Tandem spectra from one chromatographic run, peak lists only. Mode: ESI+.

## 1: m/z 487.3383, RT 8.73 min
peak_list = [(487.3366, 100), (485.3161, 28), (151.1112, 18), (372.2631, 18), (484.3210, 17), (151.0738, 16), (485.3773, 16), (107.0854, 16), (255.2051, 15), (171.1126, 14), (203.1700, 14), (185.1250, 13), (217.1146, 13), (244.1290, 12)]

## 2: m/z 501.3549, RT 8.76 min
peak_list = [(501.3541, 100), (499.3349, 36), (485.3524, 29), (203.0682, 20), (149.1327, 17), (337.2885, 16), (161.1366, 16), (173.1285, 15), (317.2093, 15), (155.0704, 15), (374.1745, 15), (143.0865, 14), (163.0748, 13), (169.0983, 13)]

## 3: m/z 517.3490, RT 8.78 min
peak_list = [(517.3526, 100), (515.3664, 44), (515.3598, 26), (449.2646, 13), (247.1089, 10), (183.1157, 10), (124.0755, 10), (501.3037, 10), (499.3704, 9), (145.0996, 9), (203.1815, 9), (485.4033, 8), (153.0879, 8), (290.2233, 8)]

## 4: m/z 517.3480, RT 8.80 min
peak_list = [(517.3494, 100), (515.3634, 38), (515.2892, 23), (227.1302, 17), (499.3187, 15), (277.1468, 14), (180.1038, 13), (363.2509, 13), (497.3286, 13), (194.1216, 13), (427.3167, 13), (271.2059, 12), (316.0984, 11), (403.2537, 11)]

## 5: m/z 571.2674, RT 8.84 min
peak_list = [(201.0546, 100), (286.1418, 81), (569.3500, 27), (569.2831, 23), (287.1364, 21), (569.3962, 20), (533.3077, 20), (151.1085, 19), (173.0636, 18), (495.3390, 16), (184.7984, 15), (413.2796, 14), (509.2694, 14), (351.1826, 14)]

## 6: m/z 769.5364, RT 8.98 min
peak_list = [(590.4205, 100), (715.4937, 33), (591.4202, 31), (608.4417, 31), (168.1025, 27), (165.0914, 25), (328.1549, 19), (592.4232, 17), (733.5131, 15), (180.1005, 15), (423.3273, 14), (606.4208, 14), (626.4388, 14), (752.4986, 13)]

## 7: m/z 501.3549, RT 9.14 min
peak_list = [(501.3548, 100), (499.3414, 17), (337.2623, 10), (203.0644, 10), (335.2471, 7), (363.2921, 6), (498.3390, 6), (168.1036, 5), (338.2715, 5), (374.1842, 5), (416.1968, 4), (166.0902, 4), (373.2581, 4), (279.2342, 4)]

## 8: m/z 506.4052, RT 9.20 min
peak_list = [(506.4056, 100), (104.1075, 54), (132.1015, 24), (137.1349, 4), (166.0954, 4), (161.1293, 4), (105.1124, 4), (175.1451, 3), (225.1637, 3), (251.1919, 3), (503.3630, 3), (504.3477, 3), (411.2369, 3), (231.1324, 3)]

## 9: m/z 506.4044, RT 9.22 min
peak_list = [(506.4056, 100), (104.1075, 80), (132.1015, 27), (105.1103, 6), (133.1030, 6), (504.3300, 4), (165.0882, 3)]

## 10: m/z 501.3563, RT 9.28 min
peak_list = [(501.3554, 100), (499.3711, 91), (469.3677, 22), (415.3117, 16), (498.3554, 15), (337.2739, 14), (499.4751, 13), (194.1216, 11), (385.3068, 9), (185.1296, 9), (275.1894, 8), (483.2932, 7), (416.3181, 7), (443.2245, 6)]

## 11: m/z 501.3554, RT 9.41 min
peak_list = [(501.3543, 100), (499.3643, 21), (337.2677, 10), (207.1268, 6), (194.1245, 6), (202.0102, 5), (465.3300, 5), (187.1087, 5), (338.2802, 5), (485.3116, 5), (470.3681, 4), (359.6548, 4), (364.3785, 4), (203.0824, 4)]

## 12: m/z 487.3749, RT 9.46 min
peak_list = [(487.3753, 100), (485.3574, 52), (177.1602, 20), (215.1840, 11), (109.1015, 10), (173.1369, 10), (130.0682, 9), (383.1538, 9), (274.1342, 8), (163.1514, 8), (201.1622, 8), (233.1495, 8), (149.0947, 7), (285.1812, 7)]

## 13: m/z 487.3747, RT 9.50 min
peak_list = [(485.3573, 100), (487.3737, 77), (133.0986, 22), (327.1841, 18), (173.1308, 16), (165.0903, 16), (188.1397, 14), (199.1419, 14), (161.1294, 14), (159.1147, 13), (337.2758, 13), (135.1173, 12), (243.1740, 12), (399.2310, 12)]

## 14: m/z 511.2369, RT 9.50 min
peak_list = [(511.2342, 100), (452.2206, 11), (453.2192, 5), (393.2071, 4), (231.0238, 3), (121.0997, 3), (451.2169, 3), (379.1858, 3), (215.1864, 2), (439.2028, 2), (438.1999, 2), (175.1433, 2), (509.3146, 2), (455.7838, 2)]

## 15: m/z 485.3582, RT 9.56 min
peak_list = [(485.3573, 100), (165.0951, 21), (107.0838, 17), (444.3383, 17), (175.1467, 16), (119.0832, 16), (225.1604, 15), (173.1285, 15), (187.1443, 15), (243.2072, 15), (137.1312, 15), (129.0703, 13), (219.1390, 12), (133.0992, 12)]

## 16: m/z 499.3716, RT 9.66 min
peak_list = [(499.3740, 100), (497.3510, 29), (483.3457, 23), (469.3718, 14), (187.1464, 12), (163.1115, 12), (414.2895, 11), (165.0977, 11), (189.1604, 11), (347.2332, 11), (156.0733, 9), (187.0721, 9), (173.0913, 9), (184.0701, 9)]

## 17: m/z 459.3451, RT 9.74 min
peak_list = [(149.0957, 100), (165.0879, 18), (150.0981, 11), (105.0659, 7), (137.0967, 6), (457.3224, 5), (135.1155, 5), (161.1283, 4), (151.0786, 4), (191.1080, 4)]

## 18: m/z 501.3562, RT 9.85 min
peak_list = [(501.3600, 100), (499.3707, 33), (485.3279, 14), (161.1251, 11), (433.2660, 10), (498.3658, 9), (337.2794, 8), (375.2079, 8), (176.1075, 7), (152.0717, 7), (198.1782, 7), (279.1566, 7), (177.1559, 7), (179.1121, 7)]

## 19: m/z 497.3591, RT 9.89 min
peak_list = [(497.3638, 100), (495.3446, 52), (455.3154, 36), (165.0891, 31), (434.2692, 27), (469.3685, 25), (225.0847, 25), (456.3356, 25), (124.0881, 24), (481.3238, 23), (467.3556, 23), (169.0951, 22), (197.1903, 22), (219.0259, 21)]

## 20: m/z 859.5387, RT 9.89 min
peak_list = [(859.5397, 100), (443.2878, 6), (561.3143, 6), (565.3424, 6), (426.2949, 6), (455.3174, 6), (511.3658, 6), (321.1301, 6), (457.3281, 6), (449.7520, 6), (559.3339, 5), (441.3759, 5), (501.3599, 5), (427.3165, 5)]

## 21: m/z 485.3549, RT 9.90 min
peak_list = [(485.3583, 100), (482.2855, 36), (107.0866, 25), (483.7891, 23), (121.0677, 22), (290.1863, 20), (162.9467, 18), (251.0667, 17), (412.7822, 17), (419.2208, 17), (483.3463, 17), (186.0270, 17), (460.2758, 17), (442.3424, 16)]

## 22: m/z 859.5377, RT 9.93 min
peak_list = [(859.5405, 100), (429.3160, 8), (457.3434, 7), (133.0823, 5), (331.1605, 5), (173.0808, 5), (248.1961, 4), (239.1362, 4), (443.3427, 4), (441.3396, 4), (257.1453, 4), (634.4671, 4), (147.1194, 4), (177.1157, 3)]

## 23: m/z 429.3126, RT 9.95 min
peak_list = [(429.3151, 100), (299.2371, 58), (411.2909, 47), (149.0951, 41), (151.0762, 41), (161.1306, 40), (271.2070, 39), (269.1865, 38), (289.2171, 37), (273.2171, 37), (159.1166, 35), (147.1157, 33), (281.2309, 32), (413.3070, 31)]

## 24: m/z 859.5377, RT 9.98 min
peak_list = [(859.5396, 100), (155.0676, 6), (451.2815, 5), (457.3426, 5), (433.2748, 5), (481.3354, 5), (487.2839, 4), (359.2844, 4), (358.2794, 4), (247.2067, 4), (485.1983, 4), (429.3131, 4), (292.2319, 3), (531.4545, 3)]

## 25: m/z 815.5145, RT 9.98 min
peak_list = [(815.5106, 100), (441.3175, 6), (399.2872, 4), (359.2983, 4), (441.3432, 4), (360.3018, 3), (291.2347, 3), (439.3238, 3), (443.3416, 2), (433.2660, 2), (452.2910, 2), (292.2403, 2), (163.1534, 2), (173.1105, 2)]

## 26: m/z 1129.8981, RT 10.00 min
peak_list = [(359.2968, 100), (360.2982, 22), (341.2841, 12), (323.2738, 5)]

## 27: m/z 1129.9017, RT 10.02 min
peak_list = [(359.2955, 100), (360.2979, 20), (341.2839, 12), (323.2731, 4)]

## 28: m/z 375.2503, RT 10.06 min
peak_list = [(375.2500, 100), (159.1154, 25), (109.1004, 24), (135.1201, 22), (149.1262, 17), (215.1756, 17), (121.0999, 16), (147.1166, 16), (213.1654, 16), (373.0965, 15), (195.1338, 15), (241.1847, 15), (373.2661, 14), (357.2762, 13)]

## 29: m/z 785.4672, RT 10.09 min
peak_list = [(785.4646, 100), (399.2888, 3), (359.2915, 3), (399.3272, 3), (699.3615, 2), (655.9701, 2), (155.0681, 2), (123.1288, 2), (166.0953, 2), (467.2746, 2), (400.2936, 2), (375.2540, 2), (505.3084, 2), (782.4975, 2)]

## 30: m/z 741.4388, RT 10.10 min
peak_list = [(741.4391, 100), (683.4433, 4), (180.1058, 2), (359.2840, 2), (684.4130, 2), (165.0950, 1), (471.3399, 1), (738.4858, 1), (370.1951, 1), (515.1025, 1), (333.0101, 1), (307.2181, 1), (401.2006, 1), (125.1018, 1)]

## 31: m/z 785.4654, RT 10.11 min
peak_list = [(785.4670, 100), (357.2769, 3), (133.0902, 3), (249.1845, 3), (103.0428, 3), (375.2502, 3), (399.3252, 3), (359.2941, 3), (399.2974, 2), (433.2624, 2), (783.4290, 2), (783.4949, 2), (471.3439, 2), (764.5576, 2)]

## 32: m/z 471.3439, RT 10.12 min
peak_list = [(471.3411, 100), (413.1989, 23), (165.0866, 21), (147.1120, 16), (427.3413, 15), (159.1136, 15), (321.2853, 14), (107.0884, 14), (357.1831, 14), (136.1239, 12), (104.0495, 12), (217.1732, 12), (135.1343, 11), (144.0659, 11)]

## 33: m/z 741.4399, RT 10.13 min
peak_list = [(741.4397, 100), (683.4401, 4), (684.4305, 2), (464.2910, 1), (366.2585, 1), (739.4916, 1), (301.1267, 1), (359.2929, 1), (685.4387, 1), (163.1446, 1), (147.0711, 1), (304.9637, 1), (398.2284, 1), (248.2070, 1)]

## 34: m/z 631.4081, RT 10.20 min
peak_list = [(291.2285, 100), (247.2051, 96), (103.0391, 74), (319.2217, 66), (122.0675, 65), (121.0649, 64), (245.1832, 44), (327.2285, 44), (259.2111, 42), (133.0840, 39), (209.1091, 37), (147.0783, 37), (335.2542, 37), (135.0785, 36)]

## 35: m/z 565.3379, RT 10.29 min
peak_list = [(565.3350, 100), (507.3329, 13), (431.2240, 7), (563.3753, 7), (133.0972, 6), (357.2768, 5), (109.1264, 5), (508.3310, 5), (121.0599, 4), (155.0718, 4), (413.2303, 4), (485.3675, 4), (431.2380, 4), (431.2505, 4)]

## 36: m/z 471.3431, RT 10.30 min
peak_list = [(471.3437, 100), (447.2204, 60), (131.0903, 33), (203.1030, 33), (211.1464, 32), (155.0713, 30), (147.1203, 30), (448.2361, 29), (357.2774, 28), (109.1015, 27), (196.0681, 25), (165.0914, 24), (163.1497, 22), (271.1968, 20)]

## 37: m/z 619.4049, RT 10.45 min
peak_list = [(619.4037, 100), (323.2555, 77), (321.2367, 13), (319.2274, 10), (540.0150, 7), (561.3936, 7), (301.1505, 6), (322.2397, 4), (558.0047, 4), (317.2092, 4), (320.2255, 4), (393.9749, 4), (324.2566, 3)]

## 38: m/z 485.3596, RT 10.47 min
peak_list = [(485.3603, 100), (321.2757, 13), (186.0595, 6), (322.2832, 5), (483.3530, 5), (339.2214, 4), (135.1160, 3), (197.1886, 3), (159.1162, 3), (377.2586, 3), (427.3133, 3), (357.2406, 3), (423.3375, 3), (321.3260, 3)]

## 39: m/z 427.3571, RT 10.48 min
peak_list = [(165.0905, 100), (166.0946, 13), (205.1216, 11), (137.0943, 6), (339.2196, 5), (357.2316, 5), (191.1039, 4), (340.2257, 4)]

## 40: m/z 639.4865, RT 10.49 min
peak_list = [(357.2323, 100), (339.2219, 76), (375.2412, 36), (340.2214, 31), (639.4839, 30), (358.2397, 20), (321.2106, 16), (363.2893, 11), (327.2304, 10), (322.2139, 8), (341.2238, 7), (357.2890, 7), (323.2644, 7), (358.9955, 7)]

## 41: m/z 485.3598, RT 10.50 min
peak_list = [(485.3607, 100), (321.2763, 28), (322.2844, 5), (337.2788, 4), (483.3205, 3), (201.1578, 3), (329.2413, 3), (147.1136, 3), (339.2141, 3), (168.0994, 3), (483.3514, 3), (189.1686, 2), (469.3389, 2), (263.2033, 2)]

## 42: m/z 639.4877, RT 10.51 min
peak_list = [(357.2316, 100), (339.2189, 76), (375.2416, 32), (639.4843, 30), (340.2221, 28), (358.2367, 23), (343.2158, 16), (321.2076, 16), (374.2271, 14), (323.2480, 12), (363.2814, 12), (373.2309, 12), (355.2141, 11), (339.2776, 10)]

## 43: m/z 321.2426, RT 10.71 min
peak_list = [(321.2384, 100), (201.1622, 14), (269.2377, 11), (119.0863, 10), (305.2641, 10), (287.2301, 10), (133.1027, 9), (187.1452, 9), (157.1103, 8), (173.1317, 7), (145.1029, 6), (243.0089, 6), (175.1509, 6), (135.1107, 6)]

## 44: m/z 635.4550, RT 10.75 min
peak_list = [(355.2166, 100), (337.2062, 57), (373.2254, 43), (635.4554, 38), (356.2182, 29), (321.2374, 24), (338.2094, 16), (374.2299, 14), (357.2190, 14), (328.2347, 9), (339.2002, 8), (322.2420, 7), (335.1331, 6), (355.2945, 6)]

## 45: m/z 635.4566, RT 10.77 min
peak_list = [(355.2154, 100), (373.2277, 62), (337.2026, 50), (635.4536, 34), (356.2207, 28), (321.2383, 23), (374.2280, 13), (338.2079, 11), (335.1150, 10), (328.2390, 10), (327.2295, 10), (322.2313, 9), (359.2099, 8), (339.1788, 8)]

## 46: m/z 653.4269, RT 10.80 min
peak_list = [(371.1877, 100), (373.1866, 48), (353.1777, 32), (653.4316, 27), (355.1831, 23), (215.0549, 21), (351.1576, 21), (374.1833, 20), (274.0881, 18), (375.1828, 18), (321.2351, 17), (372.1913, 17), (650.4630, 16), (271.0855, 16)]

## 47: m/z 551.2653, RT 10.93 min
peak_list = [(551.2688, 100), (523.2713, 35), (524.2690, 21), (495.2739, 11), (259.1146, 10), (423.2462, 10), (522.2465, 10), (411.3665, 9), (108.0990, 9), (411.3409, 9), (496.2750, 9), (297.1627, 8), (198.0522, 8), (298.1710, 8)]

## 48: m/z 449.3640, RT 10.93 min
peak_list = [(191.1070, 100), (151.0718, 51), (164.0833, 27), (152.0802, 23), (123.1136, 20), (189.0870, 20), (165.0908, 17), (192.1117, 16), (431.3560, 16), (201.1639, 15), (149.0231, 15), (151.0268, 14), (258.0310, 14), (206.1307, 13)]

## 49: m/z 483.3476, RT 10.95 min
peak_list = [(483.3420, 100), (481.3604, 45), (319.2590, 34), (189.1224, 17), (187.1525, 16), (397.2819, 16), (161.1308, 13), (402.3211, 13), (151.0768, 13), (321.2749, 12), (154.9630, 12), (173.1052, 11), (335.1763, 11), (331.2213, 11)]

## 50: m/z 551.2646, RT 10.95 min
peak_list = [(551.2623, 100), (523.2711, 80), (451.2525, 30), (335.1472, 21), (293.2079, 17), (524.2653, 17), (207.1279, 16), (189.1525, 15), (522.7470, 15), (451.2412, 15), (495.2776, 15), (373.2235, 14), (549.3657, 14), (449.2227, 13)]

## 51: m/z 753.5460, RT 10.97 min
peak_list = [(592.4360, 100), (593.4384, 48), (610.4467, 24), (594.4351, 19), (611.4556, 16), (717.5193, 13), (151.0741, 12), (718.5258, 11), (608.4033, 10), (168.1052, 10), (165.0897, 9), (612.4622, 9), (178.0930, 9), (592.5143, 8)]

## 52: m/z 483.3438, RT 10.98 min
peak_list = [(483.3469, 100), (321.2679, 23), (319.2574, 19), (322.2849, 18), (481.3523, 17), (165.0990, 15), (121.1058, 12), (398.2760, 11), (163.1505, 10), (351.2490, 10), (364.7770, 10), (119.0844, 9), (164.1541, 9), (191.0983, 9)]

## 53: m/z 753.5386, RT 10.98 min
peak_list = [(592.4355, 100), (593.4433, 54), (611.4504, 20), (610.4380, 17), (592.5208, 12), (594.4511, 11), (717.5293, 10), (593.5338, 8), (425.3380, 8), (381.1912, 7), (733.5270, 6), (457.3249, 6), (145.0603, 5), (612.4552, 5)]

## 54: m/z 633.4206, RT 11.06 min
peak_list = [(633.4196, 100), (327.2216, 19), (575.4305, 10), (337.1741, 9), (525.7244, 8), (186.1033, 8), (180.0952, 8), (302.1782, 8), (533.3495, 8), (336.2565, 7), (406.0863, 7), (331.2545, 7), (187.1162, 7), (358.2097, 7)]

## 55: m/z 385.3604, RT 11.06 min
peak_list = [(385.3579, 100), (135.0469, 10), (160.1003, 8), (131.0455, 5), (189.0326, 5), (214.9593, 5), (175.0910, 5), (151.0637, 5), (176.1420, 5), (161.1316, 5), (166.9474, 5), (179.1703, 5), (182.9953, 4), (341.1864, 4)]

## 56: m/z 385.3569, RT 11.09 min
peak_list = [(385.3582, 100), (136.0479, 13), (117.1554, 11), (201.0568, 11), (185.1066, 10), (187.0969, 9), (324.3119, 9), (191.1046, 9), (187.1160, 9), (199.2570, 9), (95.0909, 8), (138.0467, 8), (155.0918, 8), (157.0760, 8)]

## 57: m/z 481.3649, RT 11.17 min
peak_list = [(481.3624, 100), (381.2854, 19), (241.1072, 19), (321.2701, 18), (219.1021, 17), (165.0887, 17), (215.1888, 17), (105.0679, 15), (425.3960, 14), (479.3680, 14), (397.3101, 13), (205.1241, 13), (147.1105, 13), (205.1981, 13)]

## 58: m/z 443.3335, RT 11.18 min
peak_list = [(443.3364, 100), (165.0904, 37), (205.1205, 27), (156.0981, 16), (149.0916, 15), (111.0848, 13), (135.1193, 12), (187.1416, 11), (376.1779, 11), (414.2610, 10), (98.0577, 10), (339.8903, 10), (151.0744, 9), (160.1321, 9)]

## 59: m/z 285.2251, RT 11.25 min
peak_list = [(253.1322, 100), (157.0999, 92), (223.1188, 84), (217.1238, 82), (156.8913, 70), (204.1448, 66), (107.0835, 63), (216.1229, 58), (106.0850, 53), (202.0938, 51), (172.0552, 51), (175.1745, 51), (230.1333, 50), (179.0925, 49)]

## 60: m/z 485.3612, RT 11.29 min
peak_list = [(485.3608, 100), (483.3383, 12), (165.0926, 7), (249.0739, 5), (149.1330, 5), (385.8903, 5), (93.0703, 5), (467.3112, 5), (328.9389, 4), (360.7750, 4), (163.0813, 4), (189.9845, 4), (157.1257, 4), (206.1249, 4)]

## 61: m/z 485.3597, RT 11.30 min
peak_list = [(485.3604, 100), (166.0946, 7), (483.3365, 6), (482.3509, 6), (321.2785, 5), (337.2717, 5), (300.7849, 4), (165.0936, 4), (359.1649, 4), (483.3777, 4), (247.2012, 4), (465.9906, 4), (225.1211, 3), (233.9634, 3)]

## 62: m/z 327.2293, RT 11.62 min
peak_list = [(327.2289, 100), (175.0088, 12), (173.1023, 11), (129.0702, 11), (107.0823, 11), (228.8861, 11), (246.0709, 11), (103.0524, 10), (247.2322, 10), (119.0821, 10), (181.9903, 10), (226.1786, 10), (310.0946, 10), (209.8829, 10)]

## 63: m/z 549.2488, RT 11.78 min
peak_list = [(549.2476, 100), (521.2558, 12), (523.2715, 7), (423.2646, 7), (522.2544, 6), (105.0727, 5), (517.2977, 4), (531.3723, 4), (534.2505, 4), (433.2009, 4), (515.8520, 4), (325.2356, 4), (533.2358, 4), (301.1400, 3)]

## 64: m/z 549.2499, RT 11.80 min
peak_list = [(549.2505, 100), (521.2563, 7), (523.2548, 7), (490.2280, 5), (463.2216, 3), (433.1841, 3), (167.1010, 3), (506.2522, 3), (493.2669, 3), (520.2087, 3), (385.4380, 3), (510.1086, 2), (522.2159, 2), (461.1965, 2)]

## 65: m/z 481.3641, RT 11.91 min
peak_list = [(481.3655, 100), (149.0912, 32), (479.3337, 27), (161.1475, 16), (233.9389, 16), (419.2199, 16), (341.4019, 15), (461.4296, 15), (205.8993, 15), (267.1946, 15), (273.1508, 14), (112.9952, 14), (207.2048, 14), (265.2033, 14)]

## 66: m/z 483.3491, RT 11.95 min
peak_list = [(483.3430, 100), (453.3774, 63), (481.2713, 63), (454.3797, 55), (465.3076, 47), (196.1766, 39), (132.0502, 38), (481.3519, 37), (173.1312, 34), (382.0495, 34), (481.3130, 34), (347.2001, 34), (448.1556, 34), (399.1056, 34)]

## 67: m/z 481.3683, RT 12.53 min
peak_list = [(481.3696, 100), (461.4329, 18), (479.3354, 16), (381.1026, 14), (479.4414, 14), (140.0084, 13), (157.0336, 12), (223.9605, 12), (325.2399, 12), (435.0819, 11), (143.1326, 10), (144.0687, 10), (327.2217, 10), (376.0978, 10)]

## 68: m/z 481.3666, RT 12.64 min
peak_list = [(481.3693, 100), (394.2567, 17), (461.4269, 16), (203.1821, 15), (273.0431, 15), (394.9675, 14), (479.3153, 13), (126.9732, 12), (149.0960, 12), (380.2729, 12), (178.8803, 12), (203.1169, 12), (331.2941, 11), (323.1929, 11)]

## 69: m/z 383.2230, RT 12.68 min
peak_list = [(383.2260, 100), (338.3438, 21), (107.0826, 20), (198.1922, 18), (303.3106, 14), (149.1420, 14), (347.1711, 13), (126.0979, 12), (163.1506, 12), (185.0336, 12), (175.1460, 12), (151.1584, 12), (121.0995, 11), (225.1729, 11)]

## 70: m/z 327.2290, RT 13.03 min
peak_list = [(327.2299, 100), (325.2191, 26), (233.9052, 18), (147.1265, 15), (187.1401, 15), (256.8888, 13), (236.1484, 13), (185.1251, 13), (194.9784, 13), (117.9569, 12), (222.8756, 12), (240.8728, 12), (283.2659, 12), (142.9992, 12)]

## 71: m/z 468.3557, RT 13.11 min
peak_list = [(468.3581, 100), (186.0648, 49), (111.1161, 15), (306.1935, 13), (155.0097, 13), (194.1603, 13), (268.9323, 13), (140.0386, 12), (445.9779, 12), (215.2587, 12), (248.1018, 12), (253.9759, 12), (449.8145, 12), (198.0126, 12)]

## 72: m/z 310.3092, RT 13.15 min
peak_list = [(310.3127, 100), (256.2708, 13), (209.1060, 10), (200.8927, 9), (154.0533, 9), (147.0829, 8), (172.0904, 8), (218.8728, 8), (116.1139, 8), (151.9830, 8), (186.8762, 8), (230.1297, 8), (242.1483, 8), (170.1466, 7)]

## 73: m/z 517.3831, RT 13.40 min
peak_list = [(517.3831, 100), (180.0963, 11), (515.3634, 9), (476.3441, 8), (515.0382, 8), (498.2472, 7), (510.2810, 7), (285.0342, 7), (251.0972, 7), (160.8242, 6), (191.0262, 6), (407.1941, 6), (244.7438, 6), (159.0720, 6)]

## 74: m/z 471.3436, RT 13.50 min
peak_list = [(471.3427, 100), (469.2088, 24), (205.0469, 18), (144.0657, 17), (288.0020, 17), (243.9640, 16), (184.8853, 16), (202.8907, 15), (237.1416, 15), (257.9470, 15), (364.2030, 15), (415.0293, 15), (177.1139, 14), (171.0083, 14)]

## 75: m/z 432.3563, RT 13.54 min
peak_list = [(191.1046, 100), (151.0737, 52), (164.0819, 39), (177.0892, 33), (152.0831, 27), (135.0770, 26), (189.0923, 21), (205.1242, 19), (192.1074, 18), (239.1873, 18), (190.0873, 18), (137.0583, 17), (150.0675, 17), (165.0861, 17)]

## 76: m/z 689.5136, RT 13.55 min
peak_list = [(689.5151, 100), (550.4890, 16), (121.1053, 13), (233.1725, 12), (244.1872, 11), (550.5251, 11), (513.9106, 11), (215.1443, 10), (373.2523, 10), (687.7629, 10), (439.1521, 10), (175.1292, 10), (397.2238, 10), (472.3003, 10)]

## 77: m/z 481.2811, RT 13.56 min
peak_list = [(481.2833, 100), (161.1645, 11), (231.1735, 10), (124.9391, 9), (387.1856, 9), (464.4150, 9), (146.1005, 8), (479.2988, 8), (158.9615, 7), (415.1783, 7), (189.0831, 7), (217.1607, 7), (213.1111, 7), (245.2319, 7)]

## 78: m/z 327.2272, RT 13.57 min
peak_list = [(327.2285, 100), (284.2886, 23), (325.2048, 17), (325.3274, 16), (245.8809, 16), (235.8984, 16), (98.9649, 13), (220.9440, 13), (111.0760, 12), (148.1136, 11), (259.1835, 11), (192.8711, 11), (115.9589, 11), (171.0912, 11)]

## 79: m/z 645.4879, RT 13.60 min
peak_list = [(645.4921, 100), (643.4839, 20), (235.1344, 11), (262.2440, 10), (333.2376, 10), (363.0539, 10), (457.3187, 9), (265.2587, 8), (430.1593, 8), (629.4221, 8), (345.2126, 8), (241.1835, 7), (416.2808, 7), (162.1096, 7)]

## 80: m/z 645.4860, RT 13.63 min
peak_list = [(645.4883, 100), (643.4887, 32), (292.1624, 12), (619.3940, 12), (184.8831, 11), (633.4033, 11), (160.0385, 10), (257.1714, 10), (103.0561, 10), (213.1547, 9), (250.2567, 9), (630.2555, 9), (167.0130, 9), (413.1115, 9)]

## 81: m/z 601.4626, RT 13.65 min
peak_list = [(601.4592, 100), (372.0165, 9), (193.1196, 8), (161.0030, 8), (125.0969, 7), (301.0835, 7), (467.8181, 6), (556.5405, 6), (158.9590, 6), (521.8127, 6), (139.0870, 6), (586.9134, 6), (271.2835, 6), (503.2461, 6)]

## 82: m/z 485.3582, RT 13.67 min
peak_list = [(485.3575, 100), (483.3441, 14), (51.9520, 4), (232.9493, 3), (449.2780, 3), (186.1075, 3), (202.0744, 3), (247.2064, 3), (332.2587, 3), (244.8381, 3), (359.1559, 3), (130.9760, 3), (169.0615, 3), (177.1209, 3)]

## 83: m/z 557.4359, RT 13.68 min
peak_list = [(557.4354, 100), (101.0701, 4), (159.1120, 4), (359.9587, 4), (367.6932, 4), (173.1357, 4), (475.2165, 4), (555.3990, 4), (512.3978, 3), (239.0952, 3), (251.2293, 3), (151.1408, 3), (326.2606, 3), (180.1437, 3)]

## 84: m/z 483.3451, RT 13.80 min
peak_list = [(483.3418, 100), (442.2913, 12), (196.1059, 10), (343.1726, 9), (397.2469, 9), (413.1593, 9), (481.0093, 9), (339.2157, 9), (162.9888, 8), (164.8900, 8), (464.3759, 8), (177.0571, 8), (184.8835, 8), (194.9884, 8)]

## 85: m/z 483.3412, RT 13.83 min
peak_list = [(483.3430, 100), (481.2619, 14), (124.9922, 13), (148.0239, 12), (136.0908, 12), (201.0524, 12), (441.2809, 12), (165.0865, 11), (441.3450, 11), (339.1995, 11), (131.0462, 11), (186.0230, 11), (400.8283, 11), (128.9160, 11)]

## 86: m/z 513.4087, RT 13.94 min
peak_list = [(513.4094, 100), (222.2219, 23), (427.3046, 18), (161.1136, 14), (511.3688, 14), (175.9583, 13), (510.7192, 12), (447.3742, 12), (339.0641, 12), (453.2669, 11), (473.7472, 11), (279.2006, 11), (316.2803, 11), (306.1569, 11)]

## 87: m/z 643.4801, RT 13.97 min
peak_list = [(641.4674, 100), (643.4833, 82), (643.4761, 70), (640.4264, 31), (249.1458, 29), (191.0997, 23), (587.6490, 22), (641.3402, 22), (337.2802, 21), (195.0742, 20), (225.0754, 20), (109.0301, 19), (235.1734, 19), (350.2456, 18)]

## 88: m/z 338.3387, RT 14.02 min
peak_list = [(338.3436, 100), (135.1223, 13), (143.1241, 12), (165.0634, 12), (100.0790, 12), (51.0773, 11), (228.0553, 11), (142.9981, 11), (254.1353, 11), (164.9458, 10), (253.1824, 10), (279.0775, 10), (134.0254, 10), (163.1426, 10)]

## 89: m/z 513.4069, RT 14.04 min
peak_list = [(513.4100, 100), (371.1494, 11), (153.0351, 10), (283.9266, 10), (365.1615, 10), (435.1649, 10), (190.9210, 9), (379.7963, 9), (255.0551, 9), (241.0315, 9), (365.7885, 9), (415.8172, 8), (136.0419, 8), (318.0076, 8)]

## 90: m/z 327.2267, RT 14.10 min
peak_list = [(327.2239, 100), (233.8906, 14), (256.2614, 13), (215.8884, 12), (256.8868, 10), (309.1377, 9), (293.2564, 9), (124.0893, 8), (147.0169, 8), (225.0485, 8), (135.8749, 8), (325.2656, 8), (149.0193, 8), (137.9590, 8)]

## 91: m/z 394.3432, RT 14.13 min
peak_list = [(394.3427, 100), (134.0947, 14), (323.2563, 5), (322.2499, 3), (135.0977, 2), (282.2132, 2), (177.0010, 1), (134.1260, 1), (324.2661, 1), (170.0935, 1), (313.1634, 1), (106.0649, 1), (199.0221, 1), (188.9989, 1)]

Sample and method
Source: Homo sapiens
Acquired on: maXis
Study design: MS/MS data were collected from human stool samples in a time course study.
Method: maXis instrument, MS/MS
Material: stool
Title: Human Stool Study from Human Stool
Tags: Human, Time Course, Stool
Repository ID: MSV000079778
